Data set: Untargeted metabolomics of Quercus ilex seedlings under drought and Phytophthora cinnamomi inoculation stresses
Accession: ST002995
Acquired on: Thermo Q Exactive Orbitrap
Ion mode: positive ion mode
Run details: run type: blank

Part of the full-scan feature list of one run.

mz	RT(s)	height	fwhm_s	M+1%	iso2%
202.9457	716	2.9e5	3	-	-
200.9736	717	2.8e5	2	-	-
390.3699	717	7.7e5	2	-	-
229.1407	717	3.9e5	78	-	-
548.8369	717	3.4e5	3	-	-
301.1229	717	2.6e5	2	-	-
145.0494	717	3.1e5	2	-	-
127.0476	718	5.5e5	78	-	-
153.0788	718	3.7e5	19	-	-
189.0431	718	3.6e5	4	-	-
346.9570	718	3.1e5	3	-	-
192.1592	718	2.9e5	3	-	-
171.1487	718	2.7e5	2	-	-
149.0180	718	1.6e6	9	-	-
297.2397	718	4.0e5	9	-	-
231.0472	718	3.8e5	5	-	-
217.0378	718	3.6e5	4	-	-
216.0556	718	3.5e5	5	-	-
397.2918	718	3.3e5	9	-	-
167.9879	718	3.1e5	6	-	-
120.0194	718	2.9e5	5	-	-
101.0994	718	2.8e5	7	-	-
369.1280	718	5.6e5	125	-	-
87.0828	718	3.7e5	3	-	-
102.0115	718	3.5e5	8	-	-
139.9876	718	3.2e5	4	-	-
572.8539	718	3.2e5	5	-	-
73.0133	718	3.1e5	7	-	-
150.1275	718	3.0e5	7	-	-
758.8158	719	4.0e5	39	-	-
128.1431	719	3.6e5	12	-	-
207.0987	719	3.3e5	5	-	-
379.2814	719	2.8e5	2	-	-
283.1875	719	2.6e5	3	-	-
239.1613	719	9.5e5	158	-	-
634.8751	719	6.4e5	102	-	-
155.0008	719	3.4e5	11	-	-
238.9069	719	3.0e5	4	-	-
148.9738	719	2.6e5	2	-	-
228.9553	719	2.6e5	3	-	-
174.0319	719	3.0e5	3	-	-
408.9183	720	4.3e5	63	-	-
241.1042	720	3.4e5	9	-	-
272.1852	720	3.4e5	8	-	-
631.5735	720	2.7e5	3	-	-
224.9498	720	2.7e5	3	-	-
149.0058	720	1.4e6	6	-	-
220.9667	720	4.3e5	20	-	-
237.0738	720	3.7e5	9	-	-
101.0595	720	3.2e5	3	-	-
116.9822	720	1.7e6	7	-	-
498.9004	720	1.4e6	112	-	-
684.2020	720	8.3e5	2	52	48
201.0366	720	4.3e5	26	-	-
269.1718	720	3.2e5	4	-	-
267.1199	721	4.0e5	97	-	-
442.8450	721	3.5e5	3	-	-
116.9717	721	3.3e5	9	-	-
298.9532	721	2.9e5	3	-	-
265.1772	721	2.6e5	4	-	-
116.9901	721	1.3e6	7	-	-
295.1876	721	3.5e5	7	-	-
113.0958	721	3.6e5	14	-	-
153.9482	721	2.9e5	5	-	-
120.0194	722	3.7e5	8	-	-
225.9994	722	3.0e5	3	-	-
212.1002	722	2.8e5	8	-	-
492.8835	722	1.9e6	119	-	-
156.0264	722	4.2e5	5	-	-
314.8852	722	3.6e5	14	-	-
758.8164	722	3.3e5	5	-	-
412.8622	722	2.9e5	2	-	-
231.0837	723	3.0e5	4	-	-
531.3860	723	3.0e5	4	-	-
116.9815	723	1.6e6	14	-	-
340.9315	723	5.2e5	119	-	-
281.1721	723	4.3e5	18	-	-
320.8966	723	3.8e5	14	-	-
114.0398	723	3.3e5	6	-	-
246.9887	723	3.0e5	7	-	-
164.0011	723	2.7e5	3	-	-
429.3182	723	2.6e5	2	-	-
209.0781	723	5.3e5	102	-	-
319.1128	723	3.4e5	3	-	-
159.0625	723	2.9e5	4	-	-
265.1773	723	2.8e5	3	-	-
832.8202	724	3.9e5	6	-	-
182.0287	724	3.2e5	2	-	-
198.9849	724	3.1e5	7	-	-
346.9569	724	2.7e5	4	-	-
116.9816	724	1.5e6	11	-	-
201.1003	724	1.1e6	16	-	-
619.5267	724	5.1e5	2	-	-
408.9182	724	3.9e5	4	-	-
128.0554	724	3.2e5	6	-	-
281.2084	724	2.6e5	4	-	-
304.8942	724	4.6e5	59	-	-
207.0988	724	3.5e5	4	-	-
572.8537	725	3.9e5	2	-	-
298.2817	725	3.4e5	8	-	-
330.9408	725	3.3e5	11	-	-
71.9880	725	3.1e5	9	-	-
116.9901	725	1.4e6	4	-	-
585.3542	725	7.1e5	2	-	-
622.8411	725	6.7e5	104	-	-
489.3875	725	5.2e5	2	-	-
374.8579	725	4.6e5	17	-	-
547.3984	725	9.5e5	2	-	-
480.8499	725	3.0e5	5	-	-
696.8455	726	7.4e5	100	-	-
101.0994	726	3.1e5	7	-	-
656.8061	726	2.7e5	3	-	-
167.0311	726	3.5e5	4	-	-
73.0133	726	2.8e5	2	-	-
86.9555	726	3.2e5	4	-	-
107.0490	726	5.6e5	2	-	-
383.2294	726	5.5e5	2	-	-
533.4166	726	5.2e5	2	-	-
243.1061	726	4.5e5	55	-	-
84.0806	726	4.4e5	3	-	-
150.0264	726	3.2e5	3	-	-
475.4138	727	1.1e6	3	-	-
559.3661	727	1.0e6	3	-	-
520.4718	727	8.0e5	3	-	-
506.4563	727	6.4e5	1	-	-
736.5422	727	6.2e5	2	-	-
565.3834	727	5.8e5	2	-	-
504.4402	727	5.2e5	2	-	-
708.5111	727	4.6e5	2	-	-
588.8183	727	3.5e5	9	-	-
419.3516	727	3.3e5	2	-	-
149.0182	727	1.5e6	12	-	-
701.4085	727	1.2e6	3	39	-
217.0379	727	4.6e5	7	-	-
560.8200	727	3.5e5	14	-	-
106.9993	727	2.7e5	2	-	-
228.9554	727	3.0e5	3	-	-
133.0292	728	7.0e5	8	-	-
304.8944	728	4.6e5	48	-	-
200.9735	728	3.2e5	11	-	-
96.0418	728	3.1e5	3	-	-
202.9457	728	2.7e5	9	-	-
104.1068	728	3.8e5	33	-	-
165.0882	728	3.3e5	2	-	-
133.0412	728	3.3e5	7	-	-
237.0739	728	3.1e5	3	-	-
832.8198	728	3.5e5	7	-	-
171.1488	728	3.0e5	3	-	-
116.9901	729	1.4e6	8	-	-
385.2917	729	3.1e5	10	-	-
139.9876	729	3.1e5	10	-	-
152.0819	729	2.9e5	7	-	-
346.9100	729	2.7e5	2	-	-
182.0288	729	3.4e5	2	-	-
297.2398	729	2.8e5	5	-	-
116.9717	729	3.8e5	6	-	-
656.8061	729	3.2e5	3	-	-
480.8496	729	3.2e5	5	-	-
224.9270	729	2.8e5	4	-	-
397.2920	729	2.8e5	2	-	-
155.0008	730	4.3e5	12	-	-
572.8539	730	3.0e5	5	-	-
566.8877	730	9.4e5	114	-	-
314.8850	730	4.1e5	6	-	-
83.0101	730	3.8e5	12	-	-
193.1308	730	5.9e5	93	-	-
231.0472	730	2.9e5	9	-	-
249.0642	731	2.6e5	5	-	-
758.8161	731	3.4e5	5	-	-
302.9362	731	3.3e5	3	-	-
231.0836	731	3.2e5	6	-	-
180.9997	732	2.9e5	2	-	-
122.0809	732	3.8e5	7	-	-
207.0989	732	2.7e5	4	-	-
150.0178	732	2.7e5	3	-	-
531.3858	732	2.7e5	3	-	-
120.1016	732	4.3e5	57	-	-
152.0819	732	3.7e5	2	-	-
184.1022	732	3.1e5	1	-	-
201.0367	733	4.2e5	10	-	-
172.0940	733	3.9e5	4	-	-
130.0554	733	3.9e5	15	-	-
269.1720	733	3.2e5	2	-	-
205.0680	733	2.8e5	5	-	-
174.0319	733	3.3e5	9	-	-
201.9867	733	2.5e5	3	-	-
159.0625	734	2.5e5	2	-	-
96.0418	734	3.1e5	3	-	-
235.0098	734	3.0e5	3	-	-
548.8370	734	2.9e5	3	-	-
116.9818	734	1.7e6	6	-	-
149.0058	734	1.6e6	20	-	-
116.9820	734	1.5e6	9	-	-
87.0774	734	5.2e5	21	-	-
412.8623	734	3.3e5	3	-	-
192.1592	735	2.8e5	5	-	-
171.1488	735	2.8e5	5	-	-
517.4371	735	5.2e5	3	-	-
349.1828	735	3.0e5	4	-	-
408.9184	735	3.9e5	4	-	-
572.8542	735	3.5e5	2	-	-
341.2658	735	3.2e5	6	-	-
256.8893	735	3.1e5	3	-	-
71.9880	735	3.0e5	7	-	-
301.1229	735	2.8e5	3	-	-
116.9717	736	4.5e5	5	-	-
200.9735	736	3.8e5	11	-	-
74.0680	736	3.6e5	7	-	-
269.1722	736	3.0e5	3	-	-
223.1665	736	2.7e5	4	-	-
106.9994	736	3.3e5	4	-	-
397.2919	736	3.2e5	2	-	-
122.0809	736	2.8e5	2	-	-
764.8330	736	4.8e5	47	-	-
98.9611	736	3.0e5	3	-	-
229.1407	737	4.3e5	19	-	-
231.0112	737	2.9e5	2	-	-
236.9829	737	3.5e5	5	-	-
283.1876	737	2.6e5	4	-	-
571.4324	737	5.4e5	3	-	-
153.0700	737	3.8e5	17	-	-
113.0958	737	3.4e5	9	-	-
238.9069	737	3.3e5	3	-	-
215.0885	737	3.1e5	1	-	-
480.8495	737	2.8e5	4	-	-
116.9901	738	1.5e6	22	-	-
504.8155	738	3.3e5	4	-	-
124.0755	738	3.2e5	3	-	-
198.9849	738	4.0e5	7	-	-
241.1042	738	3.7e5	17	-	-
408.9185	738	3.5e5	3	-	-
335.2550	738	3.1e5	4	-	-
231.0835	738	3.6e5	3	-	-
447.2167	738	3.3e5	2	-	-
167.0676	738	2.7e5	2	-	-
569.4529	738	5.8e5	2	-	-
334.9144	738	4.0e5	12	-	-
281.2085	739	3.3e5	4	-	-
384.8564	739	3.3e5	4	-	-
237.0739	739	3.9e5	23	-	-
588.8191	739	3.3e5	1	-	-
383.2034	740	3.1e5	10	-	-
213.0730	740	3.9e5	48	-	-
150.1275	740	2.9e5	3	-	-
283.1512	740	2.7e5	3	-	-
96.0418	740	2.4e5	3	-	-
149.0182	740	1.8e6	21	-	-
204.9567	740	1.4e6	114	-	-
566.8375	740	4.6e5	17	-	-
233.1468	740	4.6e5	17	-	-
114.0398	740	4.0e5	3	-	-
182.0287	740	3.0e5	6	-	-
207.0989	740	2.8e5	1	-	-
272.9441	741	1.1e6	117	-	-
289.9249	741	5.5e5	94	-	-
246.9888	741	3.9e5	17	-	-
560.8203	741	3.6e5	9	-	-
231.0836	741	3.5e5	4	-	-
201.9866	741	3.1e5	5	-	-
832.8198	741	3.0e5	4	-	-
193.0832	741	5.1e5	72	-	-
334.8759	741	4.1e5	9	-	-
189.0431	741	4.0e5	26	-	-
167.0676	741	3.3e5	3	-	-
385.2916	741	3.2e5	5	-	-
128.0554	742	4.3e5	19	-	-
198.9850	742	3.8e5	8	-	-
236.9067	742	3.4e5	15	-	-
113.0958	742	3.2e5	2	-	-
184.1022	742	2.8e5	3	-	-
287.1323	742	8.3e5	135	-	-
269.1356	742	4.2e5	58	-	-
171.0737	742	8.9e5	128	-	-
71.9880	742	3.4e5	4	-	-
223.1300	743	3.9e5	20	-	-
212.1002	743	3.4e5	10	-	-
116.9817	743	1.6e6	9	-	-
149.0057	743	1.5e6	7	-	-
213.1457	743	7.7e5	116	-	-
201.0366	743	4.8e5	6	-	-
531.3860	743	3.6e5	3	-	-
297.2398	743	3.5e5	8	-	-
139.9876	743	3.4e5	8	-	-
171.1488	743	3.3e5	5	-	-
295.1513	743	3.2e5	3	-	-
155.0536	743	7.7e5	114	-	-
327.1774	743	7.5e5	124	-	-
495.3802	743	4.2e5	2	-	-
311.2553	743	3.8e5	17	-	-
331.2085	743	3.4e5	3	-	-
94.0649	743	3.2e5	6	-	-
560.8708	743	1.4e6	115	-	-
83.0101	743	3.8e5	6	-	-
656.8058	743	3.5e5	9	-	-
231.0473	743	3.4e5	4	-	-
128.1431	743	3.3e5	3	-	-
262.9158	743	2.9e5	4	-	-
295.1876	743	2.9e5	2	-	-
215.0886	743	2.8e5	3	-	-
201.9866	744	3.1e5	4	-	-
554.8539	744	8.7e5	108	-	-
197.1145	744	6.3e5	116	-	-
335.2552	744	4.4e5	4	-	-
548.8375	744	3.4e5	4	-	-
647.5688	744	3.3e5	5	-	-
107.0369	744	7.0e5	50	-	-
241.1407	744	6.1e5	87	-	-
215.0998	744	5.8e5	103	-	-
285.1670	744	4.7e5	86	-	-
520.8312	744	4.6e5	41	-	-
98.9611	744	3.7e5	7	-	-
504.8155	744	3.7e5	12	-	-
368.8407	744	3.0e5	3	-	-
240.9249	744	3.0e5	3	-	-
88.0755	745	1.4e6	179	-	-
103.1308	745	8.2e5	121	-	-
104.1068	745	4.1e5	18	-	-
116.9717	745	3.5e5	5	-	-
571.4328	745	2.6e5	1	-	-
116.9822	745	1.4e6	3	-	-
334.9145	745	3.6e5	5	-	-
334.8758	746	4.1e5	17	-	-
167.9879	746	3.8e5	15	-	-
408.9185	746	3.2e5	3	-	-
339.2356	746	3.0e5	7	-	-
149.0061	746	1.7e6	13	-	-
182.0287	746	4.0e5	6	-	-
197.0417	746	3.7e5	13	-	-
216.0557	746	2.8e5	2	-	-
91.9798	747	5.0e5	96	-	-
124.0755	747	3.1e5	2	-	-
405.2595	747	3.0e5	5	-	-
174.0319	747	4.5e5	5	-	-
135.9996	747	4.2e5	76	-	-
71.9880	747	3.5e5	4	-	-
314.8852	747	3.5e5	16	-	-
302.9363	747	3.2e5	3	-	-
241.0287	748	5.4e5	119	-	-
201.0366	748	4.8e5	8	-	-
241.1770	748	4.8e5	110	-	-
656.8061	748	4.5e5	10	-	-
167.0311	748	4.5e5	34	-	-
152.0819	748	3.9e5	18	-	-
172.0940	748	3.3e5	8	-	-
141.0022	748	3.1e5	3	-	-
201.1003	748	1.2e6	30	-	-
181.0831	748	6.3e5	42	-	-
89.9608	748	4.0e5	46	-	-
647.5689	748	3.8e5	8	-	-
150.0179	748	2.9e5	4	-	-
185.0781	748	6.6e5	72	-	-
116.9925	748	4.1e5	11	-	-
128.1431	748	3.8e5	31	-	-
281.1721	749	4.4e5	13	-	-
120.0195	749	3.8e5	20	-	-
200.9735	749	3.5e5	7	-	-
403.1905	749	5.9e5	128	-	-
213.0730	749	4.4e5	16	-	-
256.8894	749	3.9e5	6	-	-
480.8495	749	3.6e5	4	-	-
328.1588	749	3.3e5	2	-	-
225.9994	749	2.8e5	3	-	-
267.1927	749	4.4e5	49	-	-
96.0418	749	3.4e5	3	-	-
90.0912	749	3.4e5	6	-	-
531.3862	749	3.3e5	5	-	-
156.0264	750	4.1e5	40	-	-
408.8804	750	3.6e5	2	-	-
201.9865	750	3.3e5	3	-	-
233.0867	750	3.2e5	5	-	-
136.0731	750	5.4e5	129	-	-
335.2550	750	3.5e5	6	-	-
341.2658	750	3.3e5	8	-	-
255.1199	750	5.3e5	120	-	-
690.8285	750	5.0e5	102	-	-
118.0860	750	3.0e5	7	-	-
204.9762	750	2.9e5	4	-	-
368.8916	751	1.2e6	74	-	-
184.1022	751	3.5e5	9	-	-
164.0011	751	3.0e5	2	-	-
83.0101	751	3.8e5	4	-	-
156.9635	751	3.0e5	5	-	-
116.9816	751	1.6e6	7	-	-
133.0293	751	9.4e5	5	-	-
87.0775	751	4.8e5	8	-	-
167.0646	751	4.3e5	48	-	-
171.1488	752	3.9e5	4	-	-
114.0398	752	3.2e5	4	-	-
133.0411	752	3.9e5	5	-	-
176.9223	752	3.4e5	2	-	-
116.9819	752	1.6e6	8	-	-
152.0457	752	6.4e5	57	-	-
130.0554	752	4.3e5	14	-	-
267.1199	752	4.0e5	2	-	-
87.0830	753	4.8e5	5	-	-
189.0431	753	3.7e5	16	-	-
98.9611	753	3.3e5	3	-	-
489.2638	753	4.3e5	14	-	-
251.1249	753	4.3e5	89	-	-
240.9248	753	3.9e5	5	-	-
